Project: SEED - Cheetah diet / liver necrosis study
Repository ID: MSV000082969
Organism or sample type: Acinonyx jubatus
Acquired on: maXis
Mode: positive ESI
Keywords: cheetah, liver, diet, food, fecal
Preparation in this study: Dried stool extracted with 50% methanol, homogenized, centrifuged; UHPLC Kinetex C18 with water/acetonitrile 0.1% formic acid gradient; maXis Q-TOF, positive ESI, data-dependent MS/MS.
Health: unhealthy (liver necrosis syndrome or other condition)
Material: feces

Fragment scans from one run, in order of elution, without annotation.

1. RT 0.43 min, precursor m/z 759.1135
ion 121.0644: 34, ion 122.0679: 4, ion 138.0908: 16
ion 176.0667: 2, ion 622.0284: 100, ion 623.0320: 18
ion 624.0349: 3

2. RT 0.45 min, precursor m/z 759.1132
ion 121.0645: 31, ion 122.0676: 4, ion 138.0908: 18
ion 622.0286: 100, ion 623.0337: 16

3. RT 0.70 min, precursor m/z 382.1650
ion 84.9602: 7, ion 138.0238: 4, ion 156.0332: 10
ion 174.0447: 6, ion 184.0279: 82, ion 185.0309: 6
ion 192.0549: 4, ion 202.0387: 100, ion 203.0423: 6
ion 220.0494: 38, ion 221.0536: 2, ion 255.1023: 2
ion 283.0956: 15, ion 284.1006: 3, ion 301.1081: 4

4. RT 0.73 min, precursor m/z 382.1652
ion 138.0209: 4, ion 156.0338: 10, ion 158.0925: 3
ion 174.0438: 3, ion 178.9894: 2, ion 184.0284: 95
ion 185.0296: 7, ion 186.0227: 2, ion 202.0386: 100
ion 203.0405: 12, ion 220.0501: 33, ion 221.0505: 2
ion 232.9258: 2, ion 283.0966: 22, ion 284.0977: 2

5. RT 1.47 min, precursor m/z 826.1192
ion 146.0574: 2, ion 188.0703: 27, ion 189.0741: 5
ion 205.0975: 12, ion 621.9341: 2, ion 622.0281: 100
ion 623.0317: 12, ion 624.0325: 2

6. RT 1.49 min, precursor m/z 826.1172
ion 188.0709: 34, ion 189.0747: 4, ion 205.0963: 17
ion 206.0961: 2, ion 249.0590: 3, ion 540.0148: 2
ion 622.0286: 100, ion 623.0312: 12, ion 624.0327: 2

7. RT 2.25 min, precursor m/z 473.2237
ion 116.0707: 17, ion 122.0592: 4, ion 195.0765: 54
ion 196.0769: 5, ion 197.0816: 3, ion 223.0714: 100
ion 224.0738: 10, ion 225.0756: 2, ion 232.1465: 3
ion 241.0807: 2, ion 294.1478: 10, ion 322.1404: 8

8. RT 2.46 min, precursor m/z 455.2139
ion 116.0704: 11, ion 133.0770: 2, ion 149.0723: 2
ion 161.0712: 2, ion 166.0489: 4, ion 167.0801: 3
ion 179.0813: 2, ion 195.0764: 76, ion 196.0791: 12
ion 213.0892: 2, ion 223.0713: 100, ion 224.0752: 15
ion 225.0778: 3, ion 294.1462: 8, ion 322.1385: 6

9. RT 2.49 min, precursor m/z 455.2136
ion 116.0700: 12, ion 133.0772: 2, ion 136.0747: 2
ion 161.0703: 3, ion 166.0510: 2, ion 167.0807: 2
ion 195.0766: 60, ion 196.0787: 6, ion 213.0864: 2
ion 223.0714: 100, ion 224.0744: 14, ion 232.1407: 3
ion 294.1442: 7, ion 295.1437: 3, ion 322.1401: 6

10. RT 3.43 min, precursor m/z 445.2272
ion 70.0660: 7, ion 86.0971: 17, ion 102.0537: 5
ion 116.0712: 7, ion 120.0809: 22, ion 145.0988: 4
ion 155.1166: 4, ion 159.0931: 6, ion 184.0919: 51
ion 185.0972: 24, ion 185.1654: 6, ion 186.1014: 8
ion 187.1032: 5, ion 188.1097: 9, ion 201.1178: 9
ion 202.1226: 11, ion 213.1602: 7, ion 215.1365: 4
ion 216.1386: 100, ion 217.1406: 17, ion 226.1205: 5
ion 229.1460: 5, ion 243.0935: 5, ion 257.1587: 5
ion 278.0388: 9, ion 296.0461: 5, ion 301.1028: 4
ion 308.1714: 4, ion 342.1631: 12, ion 346.1054: 5
ion 401.2341: 23, ion 402.2393: 5

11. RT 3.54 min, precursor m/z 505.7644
ion 70.0647: 3, ion 86.0955: 4, ion 120.0804: 16
ion 129.1054: 3, ion 130.0841: 3, ion 136.0768: 2
ion 147.1155: 3, ion 173.1290: 3, ion 183.1104: 3
ion 185.1642: 3, ion 199.0791: 4, ion 200.1396: 3
ion 201.1234: 4, ion 213.1604: 2, ion 215.1388: 3
ion 226.1216: 2, ion 227.1030: 5, ion 233.1605: 2
ion 243.1325: 4, ion 244.1537: 2, ion 255.0654: 100
ion 256.0683: 21, ion 257.0694: 3, ion 267.1485: 3
ion 325.1469: 2, ion 343.1628: 3, ion 373.2092: 3
ion 384.2529: 3, ion 504.2318: 3

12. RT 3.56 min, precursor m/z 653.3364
ion 86.0943: 9, ion 120.0813: 10, ion 136.0760: 7
ion 143.1125: 6, ion 155.0794: 7, ion 169.0963: 6
ion 173.0909: 15, ion 181.0548: 7, ion 207.1152: 8
ion 213.1196: 6, ion 235.0963: 6, ion 337.1114: 8
ion 456.7256: 14, ion 457.2163: 7, ion 480.2009: 6
ion 499.2463: 8, ion 521.1942: 5, ion 536.2766: 5
ion 650.3909: 8, ion 651.2947: 10, ion 653.3344: 100

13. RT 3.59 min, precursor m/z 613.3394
ion 70.0660: 5, ion 136.0770: 7, ion 166.0888: 4
ion 169.1348: 4, ion 173.0935: 7, ion 173.1298: 4
ion 175.0360: 10, ion 181.0492: 12, ion 185.1256: 5
ion 185.1639: 5, ion 207.0637: 29, ion 229.1560: 4
ion 283.1440: 4, ion 314.1756: 5, ion 376.1663: 5
ion 613.3387: 100

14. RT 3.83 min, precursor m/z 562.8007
ion 70.0634: 9, ion 86.0950: 7, ion 110.0718: 4
ion 120.0797: 5, ion 129.1026: 4, ion 137.0588: 10
ion 151.0397: 30, ion 157.0607: 4, ion 157.0994: 5
ion 172.0725: 11, ion 179.0709: 9, ion 183.1479: 8
ion 186.1256: 5, ion 189.0867: 5, ion 214.1204: 13
ion 215.1015: 7, ion 215.1393: 100, ion 216.0951: 4
ion 216.1422: 17, ion 217.0811: 12, ion 219.0806: 6
ion 224.0669: 5, ion 229.1517: 5, ion 255.2121: 5
ion 259.1034: 5, ion 261.1603: 4, ion 310.1466: 5
ion 352.1075: 4, ion 370.1442: 4, ion 371.1216: 6
ion 424.2320: 4, ion 459.2157: 4, ion 470.1855: 4
ion 485.2031: 5, ion 487.2191: 6, ion 560.2513: 5

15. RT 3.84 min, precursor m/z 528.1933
ion 72.0844: 5, ion 120.0778: 7, ion 129.1041: 5
ion 156.0758: 7, ion 159.0901: 5, ion 196.9444: 5
ion 214.9537: 10, ion 255.2229: 5, ion 269.1949: 5
ion 333.1067: 5, ion 358.2125: 7, ion 367.1107: 5
ion 371.0628: 5, ion 373.1952: 5, ion 385.1138: 6
ion 389.2032: 9, ion 410.1772: 5, ion 427.1338: 5
ion 485.1479: 6, ion 487.1652: 38, ion 488.1860: 5
ion 489.1640: 6, ion 503.1664: 7, ion 505.1775: 100
ion 506.1769: 25, ion 507.1792: 10

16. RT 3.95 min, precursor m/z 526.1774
ion 72.0813: 3, ion 86.0983: 6, ion 95.0856: 3
ion 129.1005: 4, ion 130.0501: 8, ion 148.0009: 3
ion 196.9418: 4, ion 214.9541: 4, ion 315.0232: 4
ion 340.1772: 3, ion 352.1605: 3, ion 369.1738: 6
ion 387.1848: 11, ion 388.1924: 4, ion 405.1956: 7
ion 411.0271: 3, ion 423.2079: 6, ion 424.9916: 3
ion 443.1537: 5, ion 455.1427: 4, ion 467.1409: 5
ion 485.1498: 59, ion 486.1573: 11, ion 487.1512: 7
ion 503.1602: 100, ion 504.1691: 21, ion 505.1680: 6
ion 507.1458: 3, ion 521.1691: 4

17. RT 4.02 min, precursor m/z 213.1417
ion 77.0047: 7, ion 84.9592: 12, ion 95.0062: 29
ion 105.0397: 5, ion 111.0373: 36, ion 112.0374: 7
ion 113.0160: 22, ion 127.0331: 20, ion 129.0479: 100
ion 130.0484: 10, ion 131.0259: 13, ion 131.9292: 6
ion 145.0416: 18, ion 179.0998: 14, ion 195.1295: 12
ion 197.1138: 8, ion 213.1428: 16

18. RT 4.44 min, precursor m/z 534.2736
ion 81.0696: 8, ion 85.0297: 4, ion 120.0795: 8
ion 126.0229: 15, ion 144.1011: 5, ion 170.0914: 19
ion 171.0956: 7, ion 197.1409: 11, ion 217.0645: 5
ion 241.1306: 19, ion 242.1255: 4, ion 377.2194: 6
ion 393.2087: 12, ion 394.2121: 5, ion 407.2867: 5
ion 408.2756: 9, ion 409.2762: 7, ion 410.2776: 4
ion 411.2211: 49, ion 412.2195: 13, ion 429.1382: 5
ion 429.2305: 77, ion 430.2318: 24, ion 447.2411: 100
ion 448.2478: 27, ion 449.2433: 9, ion 451.2455: 6
ion 460.2854: 5, ion 465.2509: 68, ion 466.2533: 25
ion 483.2636: 50, ion 484.2684: 18, ion 493.2464: 14
ion 511.2568: 27, ion 512.2576: 6, ion 517.3395: 9

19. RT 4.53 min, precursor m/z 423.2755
ion 153.0180: 3, ion 215.0703: 5, ion 243.0635: 3
ion 271.0602: 100, ion 272.0634: 14, ion 309.0064: 24
ion 310.0123: 7, ion 327.0172: 24, ion 328.0250: 4
ion 345.0289: 31, ion 346.0310: 5, ion 351.2344: 5
ion 363.0388: 38, ion 364.0419: 6, ion 369.2488: 3

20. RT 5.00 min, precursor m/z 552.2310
ion 105.0698: 4, ion 119.0860: 4, ion 136.9219: 5
ion 159.1138: 4, ion 175.1520: 5, ion 201.1625: 4
ion 215.1814: 8, ion 393.2093: 54, ion 394.2132: 18
ion 395.2256: 74, ion 396.2313: 17, ion 411.2208: 74
ion 412.2210: 22, ion 413.2375: 100, ion 414.2398: 23
ion 415.2361: 4, ion 429.2309: 33, ion 430.2387: 8
ion 431.2486: 28, ion 432.2553: 11, ion 447.2425: 12
ion 491.1790: 16, ion 492.1772: 5, ion 493.1918: 69
ion 494.1931: 19, ion 495.1941: 6, ion 509.1837: 32
ion 510.1904: 7, ion 511.2035: 40, ion 512.2059: 13
ion 513.2067: 5, ion 527.2021: 27, ion 528.2026: 6
ion 529.2121: 5, ion 545.2091: 9, ion 549.3445: 5

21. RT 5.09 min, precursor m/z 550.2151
ion 135.1113: 3, ion 357.2794: 3, ion 393.2136: 5
ion 411.2209: 46, ion 412.2247: 13, ion 413.2338: 4
ion 429.2318: 44, ion 430.2336: 12, ion 431.2346: 5
ion 447.2432: 82, ion 448.2446: 24, ion 449.2441: 8
ion 467.2585: 4, ion 493.1928: 3, ion 509.1862: 46
ion 510.1854: 15, ion 511.1887: 8, ion 527.1454: 6
ion 527.1975: 100, ion 528.2025: 19, ion 529.2069: 4
ion 545.2050: 30, ion 546.2064: 8, ion 547.3289: 11
ion 548.3609: 4

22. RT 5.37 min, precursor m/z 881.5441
ion 245.1535: 3, ion 337.2534: 3, ion 339.2675: 5
ion 355.2635: 100, ion 356.2674: 25, ion 357.2786: 49
ion 358.2827: 14, ion 373.2743: 68, ion 374.2770: 22
ion 375.2847: 3, ion 391.2829: 4

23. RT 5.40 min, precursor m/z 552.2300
ion 107.0864: 2, ion 133.1013: 3, ion 135.1184: 2
ion 147.1179: 5, ion 161.1318: 4, ion 215.1780: 4
ion 272.9962: 2, ion 301.1471: 3, ion 305.1446: 2
ion 319.1585: 3, ion 357.2796: 12, ion 358.2836: 3
ion 385.0945: 2, ion 395.2277: 71, ion 396.2292: 26
ion 397.2339: 4, ion 411.2198: 4, ion 413.2369: 98
ion 414.2404: 18, ion 415.2399: 3, ion 417.1212: 2
ion 431.2466: 41, ion 432.2492: 12, ion 447.2411: 2
ion 449.2562: 7, ion 493.1948: 79, ion 494.1971: 22
ion 495.1958: 6, ion 511.2040: 100, ion 512.2062: 32
ion 513.2002: 11, ion 529.2154: 79, ion 530.2148: 22
ion 531.2156: 11, ion 547.2244: 24, ion 548.2301: 5

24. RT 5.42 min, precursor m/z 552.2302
ion 107.0867: 4, ion 133.1002: 3, ion 147.1161: 5
ion 175.1452: 5, ion 215.1810: 5, ion 243.2024: 3
ion 262.9916: 3, ion 279.1238: 4, ion 357.2771: 9
ion 395.2285: 62, ion 395.2959: 4, ion 396.2290: 22
ion 397.2303: 4, ion 397.2682: 4, ion 413.2378: 100
ion 414.2385: 26, ion 415.2424: 4, ion 431.2462: 34
ion 432.2527: 14, ion 433.2577: 7, ion 449.2644: 9
ion 450.2597: 6, ion 453.2967: 8, ion 454.2980: 4
ion 493.1944: 86, ion 494.1978: 19, ion 495.1912: 10
ion 511.2028: 84, ion 512.2040: 31, ion 513.1990: 9
ion 529.2150: 94, ion 530.2208: 21, ion 531.2153: 6
ion 547.2277: 24, ion 548.2261: 4, ion 549.2320: 5

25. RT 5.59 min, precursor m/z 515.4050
ion 85.0283: 4, ion 157.0482: 4, ion 161.1331: 4
ion 207.0520: 3, ion 351.0633: 3, ion 389.0066: 3
ion 395.2234: 5, ion 411.2329: 3, ion 413.2371: 18
ion 414.2672: 5, ion 429.2324: 56, ion 430.2289: 5
ion 431.2458: 28, ion 447.2422: 52, ion 448.2419: 12
ion 449.2569: 25, ion 465.2531: 100, ion 466.2568: 25
ion 467.2656: 15, ion 468.2627: 4, ion 475.2284: 4
ion 493.2430: 7, ion 495.2625: 3, ion 515.4036: 12

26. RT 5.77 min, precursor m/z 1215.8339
ion 435.2501: 3, ion 437.2663: 3, ion 805.5303: 2
ion 819.5145: 3, ion 820.5161: 2, ion 821.5247: 31
ion 822.5278: 16, ion 823.5399: 100, ion 824.5441: 52
ion 825.5450: 14, ion 826.5439: 3, ion 827.5349: 2
ion 1215.8391: 2

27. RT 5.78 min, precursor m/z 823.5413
ion 309.2552: 8, ion 357.2753: 5, ion 373.2772: 9
ion 413.2692: 17, ion 429.2357: 43, ion 430.2386: 15
ion 431.2469: 23, ion 433.2138: 6, ion 433.2510: 6
ion 435.2482: 56, ion 436.2524: 15, ion 447.2469: 10
ion 448.2451: 6, ion 449.2609: 17, ion 465.2545: 30
ion 466.2505: 6, ion 467.2727: 12, ion 624.3715: 16
ion 624.8753: 21, ion 625.3758: 20, ion 626.3775: 5
ion 805.5197: 21, ion 806.5292: 7, ion 819.5103: 9
ion 820.5117: 24, ion 821.5218: 100, ion 823.5366: 63

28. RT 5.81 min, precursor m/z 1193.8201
ion 413.2671: 100, ion 414.2704: 26, ion 415.2732: 4
ion 431.2773: 3, ion 803.5432: 14, ion 804.5470: 8
ion 805.5504: 2

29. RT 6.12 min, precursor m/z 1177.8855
ion 339.2688: 8, ion 340.2722: 2, ion 357.2796: 100
ion 358.2827: 36, ion 359.2857: 4, ion 375.2898: 25
ion 376.2930: 7, ion 393.3005: 3, ion 767.5822: 4
ion 768.5856: 2, ion 785.5930: 20, ion 786.5962: 11
ion 787.5998: 3

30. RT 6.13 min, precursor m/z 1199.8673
ion 413.2665: 4, ion 415.2826: 100, ion 416.2860: 26
ion 417.2887: 4, ion 433.2931: 14, ion 434.2970: 3
ion 807.5741: 18, ion 808.5772: 10, ion 809.5811: 2

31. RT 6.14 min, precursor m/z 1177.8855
ion 339.2689: 6, ion 355.2634: 2, ion 357.2792: 100
ion 358.2825: 26, ion 359.2860: 4, ion 373.2742: 3
ion 375.2900: 16, ion 376.2926: 4, ion 785.5930: 9
ion 786.5952: 5

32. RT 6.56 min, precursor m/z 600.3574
ion 109.1002: 3, ion 309.1479: 2, ion 327.1669: 3
ion 541.3275: 2, ion 559.3314: 23, ion 560.3344: 9
ion 561.3489: 3, ion 577.3417: 100, ion 578.3470: 37
ion 579.3486: 9, ion 595.3521: 37, ion 596.3586: 13

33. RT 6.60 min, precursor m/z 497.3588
ion 104.1074: 29, ion 105.1100: 6, ion 184.0735: 100
ion 185.0724: 6, ion 356.2628: 8, ion 413.2706: 5
ion 497.3596: 12

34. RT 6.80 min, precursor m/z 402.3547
ion 115.9631: 5, ion 283.2635: 100, ion 284.2693: 21
ion 311.2951: 12, ion 312.2975: 4, ion 402.3577: 9

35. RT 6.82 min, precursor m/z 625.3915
ion 331.9533: 2, ion 393.9719: 2, ion 413.9747: 2
ion 455.9835: 2, ion 475.9967: 3, ion 477.9901: 4
ion 540.0083: 12, ion 541.0101: 3, ion 558.0150: 4
ion 622.0281: 100, ion 623.0312: 25, ion 625.3933: 21

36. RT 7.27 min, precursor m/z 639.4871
ion 321.2097: 17, ion 322.2115: 2, ion 339.2211: 83
ion 340.2231: 18, ion 341.2253: 2, ion 357.2309: 100
ion 358.2351: 19, ion 359.2376: 3, ion 375.2418: 43
ion 376.2458: 10, ion 639.4866: 30

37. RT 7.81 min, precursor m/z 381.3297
ion 111.0368: 7, ion 113.0166: 4, ion 129.0487: 29
ion 130.0491: 3, ion 145.0426: 16, ion 347.2899: 7
ion 363.3163: 17, ion 364.3186: 5, ion 365.3083: 5
ion 381.3293: 100

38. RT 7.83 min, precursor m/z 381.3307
ion 111.0372: 25, ion 112.0376: 5, ion 113.0161: 10
ion 127.0328: 6, ion 129.0472: 34, ion 131.0258: 7
ion 145.0426: 33, ion 146.0446: 5, ion 347.2840: 9
ion 363.3151: 27, ion 364.3195: 7, ion 365.2983: 10
ion 381.3295: 100

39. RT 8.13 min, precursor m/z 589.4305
ion 310.3108: 13, ion 558.0186: 8, ion 587.5457: 5
ion 589.4278: 100

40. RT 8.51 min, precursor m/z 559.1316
ion 73.0466: 2, ion 151.0391: 2, ion 186.8904: 1
ion 223.0633: 6, ion 224.0627: 2, ion 225.0591: 6
ion 226.0454: 2, ion 227.0422: 2, ion 266.9997: 2
ion 267.9964: 1, ion 268.9966: 3, ion 281.0543: 2
ion 282.0512: 2, ion 285.0087: 2, ion 286.0116: 2
ion 287.0135: 3, ion 299.0627: 5, ion 300.0844: 1
ion 301.0595: 6, ion 302.0589: 1, ion 355.0695: 3
ion 356.0695: 3, ion 357.0689: 12, ion 358.0704: 4
ion 359.0641: 2, ion 361.0246: 1, ion 371.0961: 1
ion 373.1003: 3, ion 559.1302: 100
